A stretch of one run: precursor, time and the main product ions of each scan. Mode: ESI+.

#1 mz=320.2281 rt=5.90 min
95.0870 : 6%; 105.0133 : 8%; 190.0793 : 9%; 192.0247 : 5%; 195.8011 : 11%; 215.0133 : 11%; 222.1281 : 10%; 223.1256 : 5%; 229.9924 : 14%; 278.1852 : 8%; 283.1662 : 11%; 300.0543 : 7%; 301.1470 : 10%; 301.2188 : 47%; 302.2132 : 8%; 302.8226 : 3%; 302.8972 : 3%; 303.2127 : 15%; 318.2393 : 6%; 320.2281 : 100%

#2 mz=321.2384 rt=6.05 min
122.0819 : 10%; 148.1133 : 7%; 179.1362 : 8%; 209.0589 : 6%; 222.1329 : 9%; 231.1679 : 8%; 263.2273 : 7%; 275.2123 : 3%; 303.2351 : 9%; 304.1302 : 7%; 304.1894 : 6%; 304.2626 : 7%; 318.2361 : 4%; 319.2092 : 6%; 321.2349 : 100%

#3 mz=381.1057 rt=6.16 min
149.1438 : 24%; 167.1133 : 16%; 177.0849 : 37%; 178.1191 : 35%; 265.1828 : 24%; 267.1039 : 23%; 291.2622 : 20%; 307.2578 : 27%; 326.1604 : 9%; 335.2132 : 16%; 335.2820 : 23%; 342.1895 : 10%; 365.2755 : 23%; 379.3217 : 25%; 381.1036 : 100%

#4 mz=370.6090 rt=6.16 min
87.0059 : 13%; 105.0320 : 86%; 106.0296 : 13%; 108.9841 : 10%; 163.0719 : 100%; 163.1792 : 6%; 164.0744 : 49%; 181.1282 : 10%; 190.9967 : 8%; 197.0505 : 8%; 209.1356 : 11%; 210.1310 : 16%; 215.2095 : 16%; 221.1241 : 17%; 235.0102 : 10%; 251.0193 : 11%; 275.0523 : 17%; 277.1901 : 10%; 295.0444 : 8%; 297.0110 : 9%; 312.2871 : 9%; 316.9899 : 17%; 335.0114 : 13%; 353.1722 : 7%; 355.2360 : 13%; 355.2963 : 8%; 368.1382 : 38%; 369.0610 : 7%

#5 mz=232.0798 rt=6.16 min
105.0357 : 90%; 109.0951 : 20%; 111.0804 : 16%; 119.0406 : 13%; 148.9914 : 12%; 149.1184 : 21%; 160.9889 : 25%; 163.0498 : 24%; 163.0668 : 18%; 172.0318 : 14%; 178.9923 : 12%; 197.0147 : 30%; 197.2097 : 10%; 209.0658 : 23%; 215.0232 : 100%; 215.0523 : 6%; 216.0167 : 15%; 218.0730 : 22%

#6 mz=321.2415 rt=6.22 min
121.0276 : 26%; 123.0868 : 35%; 204.9678 : 35%; 233.1505 : 32%; 256.7656 : 20%; 263.1934 : 8%; 267.1455 : 24%; 275.1206 : 35%; 275.2039 : 30%; 281.2455 : 100%; 319.2093 : 30%; 319.2325 : 28%

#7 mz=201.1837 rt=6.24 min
83.0501 : 1%; 89.0489 : 3%; 89.0633 : 8%; 97.0612 : 2%; 97.1011 : 2%; 101.0594 : 3%; 101.1366 : 1%; 103.0737 : 8%; 109.0931 : 2%; 113.0917 : 2%; 115.0764 : 5%; 117.0843 : 2%; 123.0294 : 2%; 123.0984 : 2%; 134.9755 : 2%; 141.0959 : 3%; 147.1188 : 2%; 157.1231 : 2%; 159.1201 : 3%; 163.1226 : 3%; 164.0776 : 1%; 165.1165 : 1%; 183.0603 : 2%; 183.1720 : 3%; 187.1169 : 3%; 190.0712 : 3%; 201.1813 : 100%

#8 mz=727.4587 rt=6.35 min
95.0549 : 1%; 177.1125 : 1%; 195.1141 : 1%; 211.1264 : 1%; 221.1277 : 1%; 221.1570 : 1%; 227.1172 : 2%; 243.1232 : 2%; 259.1321 : 1%; 271.1505 : 1%; 277.1480 : 1%; 291.2298 : 1%; 365.1285 : 2%; 375.1945 : 1%; 384.2155 : 1%; 388.2819 : 5%; 419.2353 : 2%; 435.2104 : 1%; 451.2236 : 1%; 479.2541 : 1%; 641.3074 : 2%; 641.3549 : 2%; 642.3559 : 1%; 724.3593 : 2%; 724.4991 : 1%; 725.3848 : 1%; 725.4344 : 1%; 727.4572 : 100%

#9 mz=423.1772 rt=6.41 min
111.0482 : 2%; 119.0710 : 3%; 124.0871 : 2%; 125.1147 : 3%; 180.9902 : 5%; 195.0964 : 3%; 198.9979 : 2%; 203.1857 : 2%; 213.7598 : 2%; 223.1727 : 2%; 279.2317 : 3%; 292.3258 : 2%; 294.1348 : 3%; 295.1821 : 3%; 301.1175 : 5%; 301.1411 : 7%; 309.2105 : 3%; 367.1264 : 3%; 375.1952 : 3%; 389.3101 : 2%; 403.2660 : 2%; 405.2685 : 2%; 406.3041 : 3%; 421.1706 : 4%; 421.2167 : 18%; 421.2958 : 6%; 421.3411 : 3%; 423.1723 : 100%

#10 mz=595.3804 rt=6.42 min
104.1049 : 2%; 113.0923 : 2%; 117.0956 : 3%; 150.0992 : 2%; 177.1025 : 4%; 180.1195 : 2%; 199.0858 : 2%; 209.1103 : 2%; 226.1397 : 2%; 239.1449 : 2%; 243.1209 : 3%; 261.2157 : 2%; 262.1266 : 2%; 279.2299 : 11%; 280.2337 : 3%; 281.1335 : 2%; 287.1877 : 2%; 297.2403 : 7%; 298.2427 : 3%; 305.2414 : 2%; 315.2844 : 4%; 349.2624 : 3%; 415.3537 : 2%; 509.2732 : 2%; 577.3881 : 2%; 592.3376 : 3%; 593.3337 : 5%; 595.3795 : 100%

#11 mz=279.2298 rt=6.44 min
91.0565 : 9%; 95.0836 : 14%; 99.0795 : 13%; 107.0855 : 17%; 109.0972 : 10%; 111.1119 : 12%; 118.0680 : 8%; 121.1050 : 37%; 123.1153 : 11%; 145.1786 : 11%; 151.1464 : 10%; 153.1102 : 13%; 153.1271 : 21%; 155.1038 : 10%; 167.1330 : 12%; 175.1476 : 9%; 182.1254 : 8%; 183.1307 : 10%; 191.1874 : 9%; 193.1567 : 9%; 195.1604 : 10%; 201.1667 : 12%; 233.2189 : 27%; 244.2074 : 12%; 245.1877 : 8%; 251.2321 : 9%; 261.2157 : 21%; 279.2278 : 100%

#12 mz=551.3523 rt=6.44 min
133.0863 : 3%; 177.1161 : 4%; 183.0941 : 2%; 188.1034 : 2%; 221.1363 : 2%; 232.1182 : 3%; 234.0733 : 3%; 239.0621 : 2%; 243.1158 : 2%; 253.0052 : 2%; 265.1520 : 3%; 266.1323 : 2%; 271.1261 : 4%; 287.1361 : 2%; 289.1721 : 4%; 291.1398 : 2%; 305.2833 : 2%; 320.2242 : 3%; 337.1033 : 3%; 355.2302 : 2%; 366.1403 : 3%; 423.2658 : 3%; 465.2578 : 3%; 548.2843 : 2%; 548.3511 : 4%; 549.2136 : 2%; 549.3487 : 11%; 551.3504 : 100%

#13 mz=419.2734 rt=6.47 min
85.1031 : 3%; 105.0333 : 4%; 106.0143 : 3%; 129.1002 : 3%; 133.0706 : 3%; 133.0885 : 4%; 163.0745 : 51%; 164.0774 : 4%; 187.0250 : 8%; 191.0994 : 3%; 197.0085 : 3%; 201.1488 : 3%; 215.0087 : 3%; 221.1100 : 6%; 227.1264 : 5%; 243.0952 : 3%; 253.0875 : 3%; 261.1811 : 3%; 271.0771 : 6%; 337.1998 : 3%; 345.1258 : 3%; 357.2215 : 3%; 366.1783 : 5%; 399.2589 : 4%; 401.2059 : 9%; 402.2217 : 5%; 417.2555 : 10%; 419.2773 : 100%

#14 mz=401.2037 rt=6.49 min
105.0368 : 6%; 141.0143 : 9%; 151.0060 : 16%; 163.0773 : 54%; 169.0133 : 35%; 170.0225 : 7%; 178.9960 : 6%; 187.0247 : 23%; 197.0107 : 13%; 215.0239 : 17%; 225.0732 : 15%; 233.0215 : 12%; 243.0436 : 5%; 243.0856 : 16%; 244.0905 : 6%; 254.0675 : 4%; 271.0792 : 49%; 272.0503 : 6%; 272.0869 : 6%; 273.1627 : 5%; 289.0863 : 14%; 299.0802 : 5%; 299.1502 : 24%; 327.1419 : 9%; 345.1588 : 16%; 381.2940 : 5%; 399.2088 : 10%; 399.3084 : 100%

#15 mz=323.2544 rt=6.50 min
93.0720 : 2%; 97.0596 : 2%; 97.0999 : 4%; 111.1027 : 3%; 125.0706 : 3%; 143.0587 : 2%; 150.1445 : 3%; 151.1372 : 1%; 153.1221 : 3%; 171.1360 : 3%; 199.1777 : 4%; 219.0147 : 1%; 235.1693 : 1%; 247.2399 : 6%; 265.2150 : 3%; 265.2547 : 7%; 282.7435 : 3%; 283.1742 : 4%; 283.2302 : 5%; 283.2631 : 12%; 284.2695 : 2%; 289.1017 : 3%; 294.2093 : 2%; 321.2258 : 10%; 323.2511 : 100%

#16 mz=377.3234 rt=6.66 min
89.0647 : 19%; 107.0621 : 10%; 113.1231 : 12%; 133.0873 : 74%; 141.1629 : 15%; 149.0593 : 23%; 162.9778 : 9%; 177.1161 : 14%; 177.1868 : 5%; 177.9345 : 8%; 195.0572 : 12%; 195.1187 : 76%; 196.1141 : 8%; 233.0743 : 9%; 260.2301 : 14%; 272.2538 : 11%; 319.2403 : 12%; 333.0894 : 15%; 343.2216 : 14%; 349.0787 : 14%; 361.2363 : 10%; 363.3079 : 4%; 375.2684 : 9%; 375.3071 : 8%; 377.3191 : 100%

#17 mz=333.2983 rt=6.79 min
89.0618 : 17%; 100.1066 : 12%; 105.0353 : 19%; 107.0730 : 14%; 113.1405 : 13%; 127.1345 : 12%; 133.0703 : 11%; 133.0887 : 42%; 134.0790 : 12%; 149.0273 : 20%; 149.0613 : 92%; 150.0605 : 31%; 151.0250 : 9%; 151.0965 : 100%; 165.0575 : 8%; 172.8790 : 4%; 177.1637 : 12%; 183.2072 : 10%; 241.2693 : 16%; 271.2737 : 14%; 275.0684 : 13%; 301.1998 : 11%; 303.2042 : 9%; 331.2992 : 16%; 333.2949 : 56%

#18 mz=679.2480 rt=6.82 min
337.1050 : 53%; 338.1003 : 8%; 365.1337 : 100%; 366.1355 : 25%; 677.4738 : 11%

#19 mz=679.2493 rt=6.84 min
337.1051 : 48%; 338.1028 : 11%; 365.1331 : 100%; 366.1413 : 21%; 367.1448 : 6%; 677.4849 : 13%

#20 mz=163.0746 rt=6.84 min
105.0341 : 30%; 163.0777 : 100%

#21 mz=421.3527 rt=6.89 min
89.0584 : 9%; 109.0610 : 10%; 133.0836 : 39%; 149.0116 : 9%; 151.0595 : 11%; 177.1061 : 21%; 178.1163 : 10%; 180.9518 : 10%; 180.9896 : 65%; 181.9973 : 10%; 191.0563 : 12%; 199.0019 : 23%; 237.0484 : 18%; 239.0305 : 9%; 239.1474 : 100%; 243.1450 : 9%; 281.1529 : 10%; 293.1031 : 23%; 293.1709 : 9%; 311.0989 : 14%; 311.1252 : 10%; 349.1465 : 13%; 349.1836 : 12%; 367.2019 : 9%; 403.3277 : 11%; 405.2950 : 11%; 419.2766 : 10%; 421.3466 : 57%

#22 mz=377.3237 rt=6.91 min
107.0661 : 11%; 116.0690 : 11%; 133.0962 : 19%; 149.0602 : 15%; 150.0583 : 15%; 177.1174 : 19%; 195.1184 : 100%; 196.1000 : 8%; 199.0819 : 14%; 227.2425 : 14%; 272.2519 : 10%; 341.2064 : 9%; 359.2773 : 11%; 371.9783 : 9%; 375.2528 : 10%; 377.3200 : 95%

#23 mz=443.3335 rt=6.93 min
147.1122 : 2%; 159.1165 : 3%; 161.1000 : 2%; 163.0720 : 2%; 179.0660 : 3%; 191.1801 : 3%; 227.1229 : 2%; 230.1422 : 2%; 233.0825 : 3%; 241.0304 : 2%; 253.1725 : 2%; 255.1670 : 2%; 258.9833 : 2%; 315.1002 : 7%; 315.1490 : 2%; 333.1063 : 4%; 345.1550 : 2%; 355.1784 : 2%; 371.1676 : 2%; 389.1713 : 6%; 405.2788 : 2%; 408.3015 : 2%; 410.2803 : 2%; 417.3966 : 2%; 441.2528 : 4%; 441.3211 : 2%; 441.3615 : 2%; 443.3330 : 100%

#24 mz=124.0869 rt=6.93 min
123.0793 : 10%; 123.1205 : 14%; 124.0493 : 19%; 124.0858 : 100%

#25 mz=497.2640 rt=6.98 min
95.0750 : 11%; 121.0956 : 15%; 149.0816 : 11%; 151.1169 : 16%; 179.1036 : 12%; 181.1213 : 12%; 189.1666 : 13%; 193.1124 : 13%; 215.1251 : 14%; 216.7777 : 11%; 223.1514 : 10%; 237.0259 : 10%; 242.2082 : 11%; 246.2280 : 12%; 267.1833 : 11%; 284.1432 : 12%; 305.2648 : 10%; 337.1055 : 12%; 391.3150 : 10%; 434.3706 : 12%; 437.2096 : 12%; 441.1934 : 17%; 479.4040 : 18%; 481.3441 : 11%; 494.3344 : 13%; 495.3188 : 11%; 495.3480 : 12%; 497.2590 : 100%

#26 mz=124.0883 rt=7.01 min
124.0353 : 34%; 124.0857 : 100%; 124.2356 : 6%; 124.4443 : 4%

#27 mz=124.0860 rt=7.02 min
123.0162 : 11%; 123.1190 : 6%; 124.0408 : 12%; 124.0866 : 100%

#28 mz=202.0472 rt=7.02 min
156.0508 : 12%; 182.0318 : 11%; 183.1759 : 10%; 202.0466 : 100%

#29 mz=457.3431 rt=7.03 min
107.0507 : 5%; 113.0667 : 8%; 127.0663 : 5%; 155.1071 : 5%; 163.0744 : 5%; 187.1370 : 7%; 191.1758 : 5%; 195.0945 : 10%; 225.1300 : 6%; 253.0592 : 5%; 257.1742 : 5%; 257.2263 : 8%; 269.0673 : 6%; 307.1087 : 5%; 317.2151 : 6%; 325.2744 : 5%; 341.2179 : 5%; 342.2833 : 5%; 348.2238 : 5%; 360.1861 : 6%; 404.2747 : 5%; 423.3746 : 5%; 429.3230 : 10%; 436.3733 : 5%; 439.3434 : 8%; 454.3549 : 7%; 455.3450 : 10%; 457.3498 : 100%

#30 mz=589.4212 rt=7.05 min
93.0712 : 7%; 193.1199 : 5%; 207.1219 : 5%; 227.1657 : 5%; 265.2169 : 6%; 279.2362 : 10%; 295.2284 : 6%; 297.2130 : 4%; 298.2367 : 5%; 299.2619 : 6%; 305.2407 : 7%; 308.2226 : 8%; 327.2452 : 6%; 337.1007 : 10%; 351.2250 : 5%; 371.2167 : 5%; 379.0614 : 6%; 381.1146 : 5%; 391.2790 : 7%; 408.3839 : 6%; 409.3466 : 13%; 569.3179 : 5%; 573.3489 : 5%; 573.4157 : 5%; 573.5391 : 5%; 587.2996 : 5%; 587.3423 : 6%; 589.4261 : 100%

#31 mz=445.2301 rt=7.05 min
104.0434 : 8%; 125.0976 : 10%; 125.1198 : 9%; 139.0331 : 7%; 172.1237 : 10%; 179.0715 : 20%; 225.0791 : 18%; 233.0478 : 10%; 233.0742 : 13%; 257.1820 : 8%; 259.0437 : 8%; 259.1055 : 9%; 285.1825 : 16%; 297.0677 : 9%; 315.1081 : 9%; 319.2496 : 7%; 333.1040 : 17%; 345.1765 : 7%; 355.2024 : 24%; 388.3048 : 7%; 389.1419 : 8%; 427.3351 : 11%; 427.3669 : 9%; 428.2811 : 8%; 443.1775 : 11%; 443.2446 : 11%; 443.3310 : 67%; 445.2355 : 100%

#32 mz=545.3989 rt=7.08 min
81.0216 : 6%; 115.0790 : 6%; 117.0926 : 10%; 171.0992 : 5%; 175.0972 : 6%; 178.1719 : 5%; 181.0810 : 5%; 186.1164 : 13%; 189.1231 : 6%; 211.0626 : 5%; 222.1428 : 4%; 227.1209 : 8%; 233.0785 : 9%; 233.1749 : 7%; 249.1067 : 6%; 259.1483 : 6%; 263.1703 : 6%; 283.2656 : 6%; 288.1607 : 5%; 295.2155 : 6%; 337.1022 : 58%; 338.1021 : 8%; 389.1413 : 5%; 527.3616 : 7%; 530.3360 : 5%; 542.4548 : 5%; 543.3038 : 5%; 545.3982 : 100%

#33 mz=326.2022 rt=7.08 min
123.0857 : 35%; 137.1361 : 39%; 163.1290 : 48%; 165.0909 : 54%; 167.1827 : 53%; 183.0820 : 45%; 186.2235 : 43%; 187.0232 : 60%; 195.1423 : 41%; 196.1857 : 17%; 227.2155 : 16%; 245.1997 : 46%; 265.2365 : 57%; 269.0373 : 59%; 269.1345 : 47%; 273.2390 : 36%; 273.2683 : 43%; 283.2627 : 12%; 291.2780 : 84%; 307.2796 : 100%; 308.2383 : 58%; 308.2834 : 30%; 309.2691 : 70%; 320.7584 : 35%; 322.7564 : 19%; 324.0920 : 40%; 324.1169 : 27%; 324.1570 : 40%

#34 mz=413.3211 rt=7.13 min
115.0746 : 4%; 119.0833 : 5%; 123.1148 : 5%; 147.1139 : 5%; 157.1086 : 10%; 170.1035 : 3%; 176.1188 : 6%; 179.0360 : 6%; 213.1630 : 2%; 215.1378 : 2%; 228.8307 : 3%; 232.1871 : 5%; 239.1655 : 5%; 277.2939 : 2%; 278.2699 : 3%; 282.2035 : 4%; 287.2744 : 4%; 303.2267 : 6%; 365.2540 : 4%; 393.3598 : 4%; 394.3444 : 5%; 396.2997 : 4%; 397.2966 : 13%; 398.3342 : 6%; 407.3813 : 8%; 411.2491 : 3%; 411.3684 : 15%; 413.3220 : 100%

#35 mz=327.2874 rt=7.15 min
97.0977 : 6%; 99.1201 : 7%; 109.1007 : 8%; 111.1161 : 4%; 122.0922 : 5%; 123.1003 : 8%; 149.0218 : 9%; 149.1346 : 6%; 156.0772 : 5%; 160.9912 : 9%; 179.1385 : 5%; 191.1674 : 8%; 225.2259 : 6%; 249.2218 : 9%; 254.2798 : 5%; 271.2181 : 7%; 273.2579 : 13%; 274.2612 : 11%; 286.0639 : 8%; 291.2632 : 6%; 308.2444 : 6%; 309.2822 : 8%; 311.2489 : 10%; 325.1945 : 100%; 325.2766 : 10%; 327.2876 : 53%

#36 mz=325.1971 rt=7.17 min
97.1002 : 4%; 165.1336 : 4%; 177.1698 : 8%; 226.1234 : 5%; 233.9255 : 1%; 247.2022 : 3%; 259.0598 : 3%; 269.1055 : 4%; 269.1322 : 4%; 274.1440 : 4%; 283.2670 : 5%; 289.2292 : 3%; 291.1929 : 2%; 291.2719 : 4%; 307.2539 : 5%; 323.1055 : 4%; 323.1852 : 4%; 323.2376 : 2%; 325.1984 : 100%

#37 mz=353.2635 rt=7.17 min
97.1042 : 65%; 195.2088 : 53%; 209.1871 : 50%; 224.2234 : 91%; 230.1443 : 100%; 255.2169 : 31%; 263.2263 : 59%; 265.1387 : 66%; 269.2571 : 56%; 293.2944 : 61%; 311.2951 : 64%; 312.2037 : 83%; 316.2108 : 20%; 329.1102 : 49%; 331.3064 : 53%; 333.2796 : 95%; 334.1746 : 69%; 335.2314 : 70%; 337.2768 : 45%; 349.2621 : 14%; 349.3068 : 54%; 351.2314 : 56%

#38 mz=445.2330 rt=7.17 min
105.0336 : 28%; 127.0759 : 18%; 166.0741 : 24%; 171.1077 : 43%; 179.0486 : 23%; 179.0677 : 29%; 193.0518 : 20%; 211.0299 : 19%; 233.0768 : 58%; 239.1392 : 26%; 254.1861 : 30%; 257.0631 : 25%; 260.0284 : 25%; 270.2665 : 20%; 299.2560 : 26%; 301.2084 : 22%; 307.2390 : 28%; 313.2682 : 45%; 333.1097 : 43%; 365.3172 : 22%; 389.1518 : 39%; 391.2928 : 29%; 401.3013 : 25%; 411.3753 : 19%; 426.3661 : 36%; 427.3045 : 22%; 443.2446 : 31%; 443.3320 : 100%

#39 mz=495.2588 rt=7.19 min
125.0913 : 3%; 177.1071 : 3%; 193.1181 : 4%; 195.1054 : 3%; 195.1274 : 5%; 224.1178 : 3%; 271.0037 : 4%; 327.0808 : 3%; 328.0652 : 3%; 337.1075 : 4%; 365.1029 : 3%; 383.0419 : 3%; 383.1128 : 11%; 383.1636 : 5%; 385.1137 : 4%; 416.2912 : 3%; 439.1862 : 20%; 440.1439 : 3%; 440.1924 : 6%; 457.3388 : 4%; 472.8976 : 3%; 477.3484 : 3%; 479.3431 : 4%; 479.3786 : 4%; 493.2235 : 3%; 493.2934 : 4%; 493.3391 : 9%; 495.2586 : 100%

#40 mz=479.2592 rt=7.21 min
97.0281 : 5%; 103.0677 : 4%; 114.1006 : 4%; 182.0832 : 5%; 186.0606 : 5%; 195.1248 : 5%; 207.0555 : 4%; 209.0889 : 5%; 234.0145 : 5%; 241.2008 : 4%; 248.1756 : 5%; 249.1906 : 6%; 265.1891 : 4%; 303.2273 : 5%; 319.2321 : 4%; 322.1087 : 5%; 325.1860 : 5%; 360.2604 : 4%; 367.1186 : 5%; 423.1862 : 10%; 424.1674 : 4%; 424.1997 : 4%; 441.2863 : 5%; 459.3505 : 4%; 460.3064 : 4%; 476.4496 : 5%; 477.3169 : 5%; 479.2593 : 100%

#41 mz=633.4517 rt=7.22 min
128.1553 : 3%; 133.0849 : 6%; 147.0492 : 3%; 169.0818 : 3%; 177.1096 : 4%; 181.1179 : 3%; 191.1479 : 4%; 204.0501 : 4%; 222.0645 : 3%; 240.1667 : 3%; 266.1216 : 3%; 269.1851 : 3%; 307.2569 : 5%; 308.1422 : 3%; 308.2747 : 4%; 323.3130 : 3%; 335.2181 : 10%; 337.0728 : 3%; 337.1000 : 8%; 365.1249 : 3%; 382.2486 : 3%; 425.2806 : 3%; 475.3410 : 3%; 503.3223 : 3%; 614.4329 : 3%; 630.3795 : 4%; 631.4301 : 8%; 633.4531 : 100%

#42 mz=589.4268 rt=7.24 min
159.1068 : 3%; 163.1528 : 2%; 180.9967 : 3%; 195.1349 : 3%; 233.0861 : 2%; 249.1510 : 2%; 261.0636 : 2%; 273.2570 : 2%; 275.1099 : 3%; 297.2521 : 2%; 304.2712 : 2%; 305.2574 : 3%; 314.2749 : 3%; 341.2486 : 3%; 349.1964 : 5%; 367.1221 : 2%; 393.3465 : 3%; 403.2856 : 2%; 405.2523 : 2%; 411.3607 : 20%; 412.3629 : 3%; 418.3627 : 2%; 429.3863 : 3%; 448.3338 : 2%; 553.4062 : 2%; 573.4240 : 2%; 587.2064 : 3%; 589.4276 : 100%

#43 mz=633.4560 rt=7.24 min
136.0752 : 8%; 163.0629 : 6%; 170.1052 : 7%; 192.0936 : 10%; 193.1559 : 11%; 217.1467 : 7%; 223.1022 : 11%; 244.1367 : 7%; 275.2018 : 8%; 298.2536 : 11%; 314.1209 : 7%; 335.2124 : 16%; 337.0928 : 12%; 382.2181 : 8%; 387.1951 : 8%; 396.1755 : 7%; 415.1346 : 7%; 421.2043 : 10%; 435.2744 : 7%; 474.2715 : 7%; 497.4194 : 7%; 516.2846 : 10%; 613.3350 : 8%; 630.3901 : 9%; 630.4401 : 8%; 631.3548 : 19%; 631.4185 : 38%; 633.4492 : 100%

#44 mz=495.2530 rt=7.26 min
111.0839 : 1%; 114.1336 : 1%; 115.0740 : 2%; 139.1013 : 1%; 149.0687 : 1%; 150.0782 : 1%; 205.0117 : 1%; 207.0545 : 2%; 211.1112 : 1%; 229.1856 : 1%; 235.0879 : 1%; 253.0171 : 2%; 291.1878 : 1%; 310.2382 : 1%; 383.0977 : 1%; 383.1300 : 4%; 384.1273 : 1%; 439.1892 : 15%; 440.1359 : 1%; 440.1803 : 2%; 440.2174 : 2%; 451.0782 : 2%; 451.3063 : 1%; 475.3358 : 3%; 493.2186 : 2%; 493.2834 : 2%; 493.3389 : 5%; 495.2552 : 100%

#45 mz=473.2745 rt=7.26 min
113.0124 : 34%; 169.0726 : 25%; 185.0098 : 41%; 191.1804 : 38%; 215.0963 : 21%; 231.0157 : 67%; 241.0451 : 18%; 261.1082 : 21%; 269.0720 : 18%; 281.2205 : 20%; 285.2512 : 19%; 287.0758 : 72%; 298.2417 : 17%; 298.2726 : 100%; 299.2794 : 30%; 315.1425 : 91%; 316.1375 : 26%; 343.1351 : 53%; 371.2044 : 52%; 372.2093 : 28%; 399.1645 : 17%; 411.3279 : 46%; 417.1923 : 25%; 455.3382 : 30%; 471.2878 : 25%; 471.3310 : 67%; 471.3643 : 57%; 473.2754 : 35%

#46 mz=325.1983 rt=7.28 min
79.0527 : 4%; 95.0836 : 4%; 97.1073 : 5%; 125.0946 : 6%; 177.1266 : 4%; 195.0679 : 3%; 215.1210 : 4%; 221.1685 : 3%; 223.1683 : 2%; 231.2383 : 4%; 247.2358 : 3%; 269.1105 : 3%; 269.9083 : 4%; 307.2552 : 6%; 307.2948 : 6%; 319.9084 : 2%; 323.1685 : 6%; 323.2122 : 2%; 323.2820 : 5%; 325.1988 : 100%

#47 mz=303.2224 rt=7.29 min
113.1373 : 72%; 137.0602 : 46%; 145.0922 : 100%; 146.0842 : 79%; 148.8324 : 78%; 185.0784 : 70%; 244.2119 : 54%; 268.1970 : 69%; 283.2759 : 93%; 301.1436 : 72%

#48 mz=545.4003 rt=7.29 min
162.1054 : 4%; 163.0766 : 7%; 177.1354 : 4%; 185.1211 : 4%; 209.1289 : 4%; 211.1285 : 4%; 232.1328 : 4%; 233.0839 : 7%; 233.1462 : 3%; 235.1256 : 4%; 243.0503 : 4%; 269.1264 : 4%; 281.2245 : 3%; 293.2071 : 5%; 305.1233 : 3%; 314.2808 : 4%; 321.1621 : 3%; 330.1913 : 4%; 337.0407 : 4%; 337.1022 : 48%; 338.0943 : 8%; 365.1419 : 6%; 466.3176 : 4%; 542.4156 : 3%; 543.3393 : 4%; 543.3701 : 4%; 543.4771 : 3%; 545.4011 : 100%

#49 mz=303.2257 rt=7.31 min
89.0189 : 19%; 145.0775 : 13%; 202.1486 : 13%; 257.1142 : 11%; 303.2244 : 100%

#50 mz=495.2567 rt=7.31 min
95.0879 : 34%; 109.0978 : 32%; 147.1222 : 33%; 155.0361 : 30%; 177.1159 : 30%; 213.1451 : 50%; 239.1482 : 34%; 239.2357 : 33%; 263.2294 : 36%; 269.1412 : 39%; 277.2225 : 34%; 281.1905 : 32%; 288.2179 : 40%; 309.1113 : 32%; 347.1133 : 36%; 365.1675 : 44%; 365.2026 : 100%; 366.1230 : 34%; 385.1539 : 43%; 386.1520 : 32%; 393.1942 : 73%; 394.1924 : 31%; 405.2861 : 36%; 439.1696 : 35%; 441.2172 : 72%; 479.3978 : 61%; 493.3467 : 50%; 493.3925 : 59%

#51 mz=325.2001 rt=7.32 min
115.0624 : 4%; 139.1161 : 4%; 150.1355 : 2%; 163.1483 : 4%; 199.1803 : 4%; 200.1815 : 3%; 208.2121 : 3%; 224.2023 : 2%; 227.1340 : 3%; 269.1151 : 2%; 269.1417 : 3%; 287.2668 : 3%; 290.2939 : 2%; 309.2462 : 2%; 323.2016 : 3%; 323.2484 : 4%; 325.1972 : 100%

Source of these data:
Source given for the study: environmental samples
MS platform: maXis
Study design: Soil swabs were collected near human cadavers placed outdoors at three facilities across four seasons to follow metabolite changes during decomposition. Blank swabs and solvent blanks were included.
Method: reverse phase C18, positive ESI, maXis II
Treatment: cadaver decomposition
Material: soil swab near human cadaver
Setting: temperate forest facility
Study: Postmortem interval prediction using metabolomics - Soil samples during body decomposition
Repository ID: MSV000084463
